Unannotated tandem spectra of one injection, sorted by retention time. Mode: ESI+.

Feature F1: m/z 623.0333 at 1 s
strong (>30%): 477.989 540.005 558.018 623.032
medium (5-30%): 287.950 289.945 329.957 331.955 351.960 353.957 393.970 413.977 415.970 455.988 457.981 475.991 541.010 559.016

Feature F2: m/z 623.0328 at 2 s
strong (>30%): 477.990 540.006 558.018 623.031
medium (5-30%): 287.951 289.944 331.952 351.957 353.956 393.970 395.966 413.975 415.973 455.986 457.985 475.995 478.987 541.007

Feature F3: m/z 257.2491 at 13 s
strong (>30%): 104.106 124.999 184.072 191.077
medium (5-30%): 98.981 166.060 185.075 198.977
weak (<5%): 105.113 122.927 142.998 181.021 183.961 184.007 192.078 198.953 199.031 240.102

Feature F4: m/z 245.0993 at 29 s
strong (>30%): 112.049
medium (5-30%): 95.024 104.103 110.022 112.079 113.057 114.068 116.071 130.090 140.073 146.102 181.073 181.097 184.098 185.096 243.136 245.099
weak (<5%): 166.087

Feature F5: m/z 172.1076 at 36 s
strong (>30%): 130.064 146.063
medium (5-30%): 102.046 103.055 114.039 114.063 118.052 128.051 131.067 133.052 144.058 145.077 147.067 161.052 172.106
weak (<5%): 155.042

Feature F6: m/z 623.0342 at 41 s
strong (>30%): 477.990 540.007 558.016 623.034
medium (5-30%): 280.093 289.948 291.934 331.947 351.964 373.959 393.973 413.976 415.974 455.986 457.992 475.993 478.992 541.006

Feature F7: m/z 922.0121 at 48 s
strong (>30%): 922.014
medium (5-30%): 258.099 280.099 415.120
weak (<5%): 169.102 216.067 221.012 244.104 259.108 276.006 281.090 296.068 297.071 340.034 381.193 405.116 433.121 790.013

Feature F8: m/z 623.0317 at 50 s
strong (>30%): 477.988 540.006 558.018 623.033
medium (5-30%): 125.991 289.942 331.956 351.955 393.971 395.964 413.976 415.973 455.987 457.986 475.993 541.012
weak (<5%): 287.949 353.957

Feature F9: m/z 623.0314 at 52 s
strong (>30%): 477.989 540.005 558.017 623.033
medium (5-30%): 287.949 289.943 331.953 351.958 393.969 413.976 415.973 455.986 457.984 475.995 541.008
weak (<5%): 125.990 373.966 478.981

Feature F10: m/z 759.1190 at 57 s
strong (>30%): 121.065 622.031
medium (5-30%): 140.082 299.063 623.032
weak (<5%): 122.068 138.089 168.062 225.037 239.094 300.057 315.159 356.070 359.039 539.985 540.016 621.883 624.031

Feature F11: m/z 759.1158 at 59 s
strong (>30%): 121.064 622.027
medium (5-30%): 138.092 140.082 299.057 623.039
weak (<5%): 122.067 139.093 167.057 239.093 310.127 359.034 361.032 415.037 475.996 539.992 540.026 622.911

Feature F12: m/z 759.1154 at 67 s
strong (>30%): 121.064 622.029
medium (5-30%): 138.093 140.082 623.030
weak (<5%): 122.068 141.086 167.052 225.044 239.094 299.060 359.032 540.009 558.023 622.883 624.039

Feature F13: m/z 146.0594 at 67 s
strong (>30%): 146.061
medium (5-30%): 117.055 118.067 120.044 128.052
weak (<5%): 104.044 128.037 142.020 143.067 144.085 144.108

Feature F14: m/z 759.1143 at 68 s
strong (>30%): 121.064 622.029
medium (5-30%): 138.091 140.081 623.029
weak (<5%): 122.069 139.096 141.086 299.049 299.066 300.064 477.985 540.008 558.013 621.842 624.035

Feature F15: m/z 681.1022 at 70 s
strong (>30%): 622.029
medium (5-30%): 166.089 167.051 183.119 215.111 220.072 239.097 247.137 264.087 280.096 299.067 319.150 355.041 420.187 429.068 429.094 540.004 623.031

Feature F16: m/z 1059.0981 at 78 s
strong (>30%): 121.065 138.091
medium (5-30%): 122.068 140.082 365.200 387.150 423.194 922.010 923.005
weak (<5%): 121.034 139.092 142.094 204.072 295.147 413.087 463.149 477.167 921.862

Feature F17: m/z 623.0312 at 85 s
strong (>30%): 477.989 540.006 558.018 623.031
medium (5-30%): 287.949 289.944 331.952 351.960 373.962 393.970 395.966 413.978 415.974 455.986 457.982 475.993 541.007
weak (<5%): 353.957

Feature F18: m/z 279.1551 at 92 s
strong (>30%): 140.082 149.024
medium (5-30%): 120.082 130.067 141.080 150.029 200.070
weak (<5%): 112.082 119.051 121.029 121.063 137.046 140.051 150.006 167.036 172.082 233.135 261.131

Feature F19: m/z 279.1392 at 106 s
strong (>30%): 140.082 149.025
medium (5-30%): 120.083 121.026 150.023 151.031 169.086 175.087
weak (<5%): 116.068 130.045 136.077 139.068 141.079 148.982 158.054 160.078 182.059 240.134

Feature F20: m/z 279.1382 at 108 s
strong (>30%): 140.083 149.022
medium (5-30%): 120.081 121.029 150.008 150.027
weak (<5%): 112.085 132.078 134.093 141.079 148.076 152.069 158.109 167.076 176.071 187.100 200.116 215.086

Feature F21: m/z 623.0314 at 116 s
strong (>30%): 477.989 540.005 558.016 623.029
medium (5-30%): 289.946 291.940 311.950 331.955 351.959 353.954 393.972 413.978 415.969 455.986 457.984 475.993 541.009 559.024

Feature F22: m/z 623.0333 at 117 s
strong (>30%): 477.990 540.006 558.020 623.031
medium (5-30%): 269.937 287.949 289.945 331.955 351.961 373.966 393.971 413.977 415.972 455.988 457.983 475.992 478.982 541.006

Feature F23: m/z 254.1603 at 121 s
strong (>30%): 195.109 197.124
medium (5-30%): 111.007 120.084 121.063 136.070 137.078 139.056 164.056 167.114 168.112 168.131 169.135 171.085 195.057 196.116 209.121 254.162

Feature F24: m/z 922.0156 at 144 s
strong (>30%): 922.020
weak (<5%): 201.125 215.143 229.122 243.146 245.113 269.159 284.039 288.150 375.137 443.152 447.126 565.972 677.978 789.987 790.988 919.401 920.371

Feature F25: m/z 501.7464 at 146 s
strong (>30%): 102.057 181.063 217.080 229.155 245.076
medium (5-30%): 129.102 175.120 187.107 197.134 199.071 201.087 215.110 215.129 230.159 244.092 261.147 315.142 416.261

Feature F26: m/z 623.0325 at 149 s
strong (>30%): 477.989 540.006 558.018 623.031
medium (5-30%): 125.993 289.941 290.928 309.951 331.955 351.960 393.967 413.978 415.972 455.989 457.982 475.995 478.994 541.011

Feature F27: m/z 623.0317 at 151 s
strong (>30%): 477.988 540.006 558.018 623.031
medium (5-30%): 287.948 289.941 331.952 351.959 353.956 373.966 393.972 413.978 415.970 455.989 457.982 475.994 478.982 541.010

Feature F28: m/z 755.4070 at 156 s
strong (>30%): 230.112 343.197 526.298
medium (5-30%): 200.102 213.087 214.122 231.117 297.158 299.060 314.149 325.146 327.203 342.178 385.222 398.237 413.209 438.236 498.301

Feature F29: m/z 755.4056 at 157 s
strong (>30%): 214.118 230.115 343.196 526.295
medium (5-30%): 200.102 285.155 325.153 327.205 385.212 398.244 413.211 438.234 478.226 481.281 498.294 509.276 527.298 755.405

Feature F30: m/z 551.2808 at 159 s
strong (>30%): 175.122 187.107 215.103 245.077 344.149
medium (5-30%): 183.115 199.108 201.116 207.113 217.082 232.140 244.136 277.150 279.089 318.165 345.147 416.255 549.268

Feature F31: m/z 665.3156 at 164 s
strong (>30%): 129.102 147.112 248.161 273.122 621.322
medium (5-30%): 171.115 181.099 199.111 217.135 230.146 245.133 328.163 346.180 356.159 374.173 446.258 593.324 622.331

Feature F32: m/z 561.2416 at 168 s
strong (>30%): 102.055 132.099 144.067 172.060 197.129 201.122 231.100 241.082 243.131 259.092 301.104
medium (5-30%): 129.102 155.110 171.076 187.108 195.078 213.089 339.164

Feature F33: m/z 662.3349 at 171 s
strong (>30%): 189.087 201.125 217.081 316.151
medium (5-30%): 171.082 183.108 203.065 215.139 227.102 229.124 248.157 298.143 312.150 330.161 399.175 445.190 514.213 532.227

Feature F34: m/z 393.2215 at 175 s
strong (>30%): 128.108 230.138
medium (5-30%): 129.106 136.074 149.024 160.101 164.109 166.090 169.132 198.110 212.124 231.144 231.170 233.116 233.135 244.122 273.179 309.183

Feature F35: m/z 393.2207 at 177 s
strong (>30%): 114.091 128.106 216.118 231.173 273.183
medium (5-30%): 136.072 149.022 150.095 164.111 169.132 180.100 181.104 185.163 230.139 233.134 261.129 309.176 391.158

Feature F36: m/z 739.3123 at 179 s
strong (>30%): 201.124 203.102 217.080 231.098 245.076
medium (5-30%): 129.102 183.112 199.071 229.118 277.119 279.133 312.154 330.166 344.150 396.171 427.189 445.190 556.235

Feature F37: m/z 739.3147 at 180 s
strong (>30%): 203.102 231.100 245.077
medium (5-30%): 183.113 199.075 201.122 217.080 277.118 295.130 298.144 312.151 316.151 344.147 396.177 399.199 427.185 445.197 556.223

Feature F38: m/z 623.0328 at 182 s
strong (>30%): 477.990 540.007 558.016 623.032
medium (5-30%): 289.944 331.953 351.957 353.955 373.961 393.971 413.975 415.972 455.989 457.978 475.993 541.014
weak (<5%): 287.945 309.954

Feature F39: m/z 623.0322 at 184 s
strong (>30%): 477.989 540.006 558.018 623.033
medium (5-30%): 289.940 331.948 351.959 352.944 353.953 393.968 395.963 413.976 415.972 455.988 457.982 475.993 478.985 541.008

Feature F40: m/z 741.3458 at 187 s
strong (>30%): 157.132 182.045 185.128 246.039 263.070 329.115 376.156 380.144 444.144
medium (5-30%): 229.121 264.073 265.113 383.192 413.237 426.132 475.225 585.332 677.345

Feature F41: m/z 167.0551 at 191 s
strong (>30%): 103.055 105.052 120.076 123.117 125.006 133.010 141.074 148.112 151.027 152.007

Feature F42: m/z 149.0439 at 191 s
strong (>30%): 131.084 133.015

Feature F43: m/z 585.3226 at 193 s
strong (>30%): 132.100 155.078 184.073 201.125 226.121 357.215
medium (5-30%): 133.104 169.093 175.118 198.116 203.135 227.122 229.110 242.142 244.126 245.093 260.167 358.207

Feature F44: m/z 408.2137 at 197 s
strong (>30%): 128.106
medium (5-30%): 120.080 129.114 164.110 174.113 212.129 230.139 241.194 245.185 287.197 323.197
weak (<5%): 132.099 136.076 152.109 164.069 196.138 210.114 324.190

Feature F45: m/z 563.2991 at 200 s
strong (>30%): 126.023 208.062 229.156 321.222 322.226 349.214 367.230 446.237 492.242 510.256 511.254 528.270
medium (5-30%): 186.093 231.137 350.217 368.231 385.227 474.230

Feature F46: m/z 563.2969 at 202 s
strong (>30%): 126.022 208.065 236.058 321.223 331.205 349.216 367.229 492.242 510.242
medium (5-30%): 197.131 213.129 229.157 237.063 350.213 368.227 474.222 493.245 528.252

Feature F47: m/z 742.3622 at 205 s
strong (>30%): 102.055 183.076 189.122 197.128 215.138 243.132 259.092 300.154 312.119 397.207 398.212 425.202
medium (5-30%): 132.100 155.082 284.125 318.156 357.213 379.194

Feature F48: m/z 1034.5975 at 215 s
strong (>30%): 462.266 463.269 480.276 498.286
medium (5-30%): 337.251 464.267 481.279 499.290 516.297 1031.593
weak (<5%): 319.241 338.255 465.269 482.278 500.287 517.301 518.297 1032.596

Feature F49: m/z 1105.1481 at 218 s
strong (>30%): 462.265 498.288 662.403 663.404
medium (5-30%): 147.112 463.268 480.278 481.277 499.291 516.297 517.299 664.408 1031.595 1032.592 1033.594
weak (<5%): 500.291 664.328 665.417

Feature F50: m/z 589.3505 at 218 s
strong (>30%): 147.112 337.251 462.264
medium (5-30%): 130.086 148.114 208.064 319.240 338.256 463.269 464.265 480.276
weak (<5%): 126.020 199.146 209.129 213.163 227.134 227.179 241.163

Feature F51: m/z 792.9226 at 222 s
strong (>30%): 462.266 463.267 480.276
medium (5-30%): 337.249 338.254 464.267 481.281 498.288 499.289 500.212 554.243
weak (<5%): 319.239 465.267 482.278 501.215 516.298 518.227 555.251

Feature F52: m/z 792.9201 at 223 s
strong (>30%): 462.265 463.268 480.275
medium (5-30%): 274.185 337.251 338.251 464.264 481.278 498.285 500.213 554.245
weak (<5%): 275.189 319.237 482.274 499.293 501.212 516.297 518.225

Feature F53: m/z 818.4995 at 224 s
strong (>30%): 462.265 463.269 480.276 498.288 604.398 605.399
medium (5-30%): 337.251 464.266 481.280 482.278 499.291 516.297 517.302 606.400
weak (<5%): 302.206 338.256 500.287 607.405

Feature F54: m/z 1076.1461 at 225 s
strong (>30%): 462.268 480.275 498.287 604.397 605.402
medium (5-30%): 463.268 464.267 481.283 499.285 500.277 516.296 517.300 602.378 606.404 1031.485 1031.596 1032.595 1033.610

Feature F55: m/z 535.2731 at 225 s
strong (>30%): 337.251 462.266 463.270
medium (5-30%): 208.063 227.143 319.242 338.254 464.268 480.275 481.278 498.285
weak (<5%): 126.021 199.148 209.129 213.162 227.181 352.153 500.206

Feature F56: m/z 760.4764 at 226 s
strong (>30%): 245.185
medium (5-30%): 246.187 337.249 462.266 463.266 488.313
weak (<5%): 184.073 199.184 227.174 244.165 319.234 338.257 480.273 487.312 489.294 489.319 490.292 493.267

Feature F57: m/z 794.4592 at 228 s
strong (>30%): 279.167 337.251 462.267 500.218
medium (5-30%): 120.080 126.022 208.062 213.164 227.144 280.168 319.243 338.254 463.271 464.259 480.277 501.219 518.223 554.248

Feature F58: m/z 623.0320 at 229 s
strong (>30%): 477.989 540.007 558.016 623.032
medium (5-30%): 289.944 331.952 351.960 373.961 393.970 413.976 415.969 455.987 457.975 475.993 478.986 541.008
weak (<5%): 269.940 395.969

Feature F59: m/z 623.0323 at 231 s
strong (>30%): 213.207 477.989 540.007 558.019 623.034
medium (5-30%): 331.953 337.253 351.961 393.968 395.963 413.978 415.968 455.987 457.979 462.265 475.993 478.989 541.007

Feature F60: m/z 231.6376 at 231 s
strong (>30%): 126.021 145.105
medium (5-30%): 107.082 131.084 133.098 143.089 147.118 155.081 157.103 159.116 171.114 185.135 187.151 197.129 201.163 209.137 211.150 213.166

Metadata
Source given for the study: animalia
Instrument: maXis
Preparation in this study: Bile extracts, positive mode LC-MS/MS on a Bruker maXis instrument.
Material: bile
Method: positive mode LC-MS/MS, maXis
Dataset: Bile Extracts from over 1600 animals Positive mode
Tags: Bile Acids, Animals, Bile Salts
